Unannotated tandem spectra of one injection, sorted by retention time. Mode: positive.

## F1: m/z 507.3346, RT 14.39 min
> 104.1070 → 100
> 184.0731 → 38
> 86.0966 → 12
> 124.9998 → 11

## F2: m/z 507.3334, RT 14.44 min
> 104.1068 → 100
> 184.0730 → 38
> 124.9996 → 12

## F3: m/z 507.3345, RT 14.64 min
> 104.1068 → 100
> 184.0729 → 37
> 124.9997 → 11
> 86.0963 → 11

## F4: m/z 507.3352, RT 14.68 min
> 104.1068 → 100
> 184.0728 → 38
> 86.0962 → 12
> 124.9996 → 11

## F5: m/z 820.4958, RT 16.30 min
> 184.0731 → 100
> 277.1793 → 63
> 820.4943 → 28
> 137.0594 → 18
> 617.4749 → 11
> 802.4835 → 11
> 635.4879 → 6
> 111.0431 → 4
> 86.0968 → 4

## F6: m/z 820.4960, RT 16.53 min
> 277.1794 → 100
> 184.0729 → 88
> 820.4964 → 43
> 137.0595 → 26
> 249.1846 → 25
> 802.4864 → 14
> 231.1740 → 13
> 617.4776 → 12
> 635.4882 → 9
> 351.2165 → 6
> 111.0438 → 5
> 203.1789 → 5
> 86.0966 → 3
> 104.1072 → 2

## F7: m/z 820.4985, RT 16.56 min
> 184.0729 → 100
> 277.1796 → 97
> 820.4943 → 42
> 137.0594 → 29
> 249.1844 → 21
> 802.4835 → 16
> 617.4760 → 15
> 231.1745 → 12
> 635.4869 → 11
> 203.1796 → 5
> 111.0439 → 4
> 86.0964 → 4
> 104.1069 → 3
> 146.9820 → 3

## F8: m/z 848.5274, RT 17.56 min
> 305.2108 → 100
> 848.5258 → 51
> 184.0730 → 38
> 137.0597 → 22
> 277.2156 → 21
> 830.5150 → 17
> 645.5073 → 14
> 259.2051 → 11
> 663.5157 → 11
> 392.2443 → 6
> 111.0437 → 5
> 193.1223 → 3
> 175.1114 → 2

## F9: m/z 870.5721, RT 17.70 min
> 870.5710 → 100
> 104.1070 → 72
> 132.1017 → 25
> 184.0730 → 9
> 277.1801 → 1

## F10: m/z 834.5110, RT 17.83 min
> 277.1795 → 100
> 184.0733 → 46
> 834.5110 → 46
> 137.0594 → 22
> 249.1847 → 18
> 617.4764 → 15
> 649.5017 → 12
> 231.1742 → 9
> 802.4850 → 9
> 364.2129 → 5
> 341.3053 → 5
> 203.1798 → 3
> 111.0436 → 2
> 155.0103 → 2

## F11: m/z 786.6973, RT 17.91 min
> 344.3516 → 100
> 184.0729 → 49
> 74.0599 → 11
> 86.0964 → 2

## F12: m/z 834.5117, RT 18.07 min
> 277.1797 → 100
> 834.5113 → 28
> 137.0597 → 22
> 184.0732 → 21
> 249.1849 → 20
> 278.1827 → 17
> 617.4779 → 10
> 231.1745 → 10
> 649.5037 → 8
> 802.4847 → 7
> 341.3056 → 6
> 364.2121 → 5
> 203.1793 → 4
> 351.2178 → 4

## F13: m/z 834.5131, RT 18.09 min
> 277.1799 → 100
> 834.5111 → 28
> 184.0733 → 23
> 137.0595 → 21
> 249.1846 → 18
> 231.1746 → 10
> 617.4774 → 9
> 649.5041 → 9
> 802.4856 → 7
> 341.3048 → 6
> 364.2124 → 5
> 351.2170 → 4
> 203.1794 → 4
> 111.0437 → 3

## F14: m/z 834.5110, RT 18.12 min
> 277.1797 → 100
> 834.5101 → 43
> 184.0732 → 25
> 137.0595 → 21
> 249.1847 → 19
> 617.4775 → 12
> 649.5025 → 12
> 802.4843 → 10
> 231.1744 → 9
> 341.3047 → 6
> 364.2131 → 6
> 351.2171 → 4
> 203.1792 → 4
> 111.0437 → 4

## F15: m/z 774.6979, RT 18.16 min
> 184.0731 → 100
> 344.3521 → 76
> 772.6199 → 8
> 74.0603 → 7
> 86.0962 → 3
> 125.0002 → 2
> 104.1068 → 2

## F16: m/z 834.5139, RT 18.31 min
> 277.1794 → 100
> 184.0730 → 60
> 834.5095 → 45
> 137.0597 → 25
> 249.1848 → 20
> 617.4760 → 14
> 802.4811 → 13
> 649.5021 → 11
> 231.1745 → 9
> 344.3523 → 8
> 111.0445 → 5
> 203.1788 → 4
> 95.0857 → 3
> 155.0113 → 2

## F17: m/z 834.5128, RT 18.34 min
> 277.1794 → 100
> 184.0730 → 69
> 834.5103 → 42
> 137.0594 → 22
> 249.1843 → 17
> 617.4765 → 12
> 649.4996 → 12
> 802.4827 → 10
> 344.3512 → 9
> 203.1789 → 4

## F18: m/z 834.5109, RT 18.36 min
> 277.1796 → 100
> 184.0729 → 80
> 834.5098 → 43
> 249.1847 → 19
> 617.4762 → 12
> 649.5021 → 10
> 344.3517 → 10
> 802.4835 → 9
> 86.0970 → 4
> 104.1070 → 3

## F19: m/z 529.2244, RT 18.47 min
> 529.2225 → 100
> 389.2681 → 20
> 456.2308 → 18
> 437.3171 → 9
> 91.0539 → 3

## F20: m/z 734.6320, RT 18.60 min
> 344.3519 → 100
> 184.0732 → 20
> 74.0601 → 14

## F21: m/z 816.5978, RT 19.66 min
> 184.0733 → 100
> 816.5953 → 26
> 104.1073 → 25
> 132.1019 → 9
> 814.6286 → 8

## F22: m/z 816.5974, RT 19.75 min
> 184.0729 → 100
> 816.5948 → 50
> 104.1070 → 45
> 132.1015 → 15
> 814.6252 → 8
> 798.5859 → 6

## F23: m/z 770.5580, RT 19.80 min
> 184.0731 → 100
> 104.1070 → 36
> 770.5536 → 32
> 132.1019 → 11
> 768.5843 → 7

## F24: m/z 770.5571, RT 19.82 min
> 184.0731 → 100
> 104.1070 → 40
> 770.5520 → 28
> 132.1017 → 11
> 768.5828 → 5

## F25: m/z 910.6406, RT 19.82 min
> 892.6259 → 100
> 910.6361 → 79
> 104.1070 → 78
> 132.1019 → 29
> 178.1076 → 4

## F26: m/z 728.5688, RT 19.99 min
> 104.1070 → 100
> 728.5650 → 75
> 132.1019 → 32
> 276.2688 → 8
> 85.0287 → 4

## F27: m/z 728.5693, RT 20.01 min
> 104.1072 → 100
> 728.5657 → 90
> 132.1020 → 30
> 276.2686 → 10
> 85.0285 → 4

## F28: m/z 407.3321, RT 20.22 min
> 407.3289 → 100
> 173.0960 → 18
> 195.1180 → 11
> 109.1001 → 8
> 95.0858 → 5

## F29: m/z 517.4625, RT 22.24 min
> 277.1799 → 100
> 137.0599 → 76
> 81.0702 → 5

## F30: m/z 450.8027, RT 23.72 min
> 358.2963 → 100
> 184.0733 → 20
> 88.0394 → 13
> 291.2309 → 9
> 81.0701 → 5
> 153.1271 → 5

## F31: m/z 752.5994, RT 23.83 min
> 752.5996 → 100
> 104.1067 → 88
> 184.0728 → 48
> 86.0965 → 5

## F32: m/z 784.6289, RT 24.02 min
> 184.0730 → 100
> 276.2682 → 34
> 766.6194 → 18
> 86.0971 → 5

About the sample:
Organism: Orbicella faveolata
Mass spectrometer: impact II
Preparation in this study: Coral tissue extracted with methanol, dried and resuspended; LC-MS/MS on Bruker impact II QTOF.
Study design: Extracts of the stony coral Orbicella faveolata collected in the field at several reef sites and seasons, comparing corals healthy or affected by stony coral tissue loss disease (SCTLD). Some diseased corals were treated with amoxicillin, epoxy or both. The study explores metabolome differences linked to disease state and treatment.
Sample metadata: setting: Looe; time: Fall; health: healthy (SCTLD absent); material: coral tissue extract
Data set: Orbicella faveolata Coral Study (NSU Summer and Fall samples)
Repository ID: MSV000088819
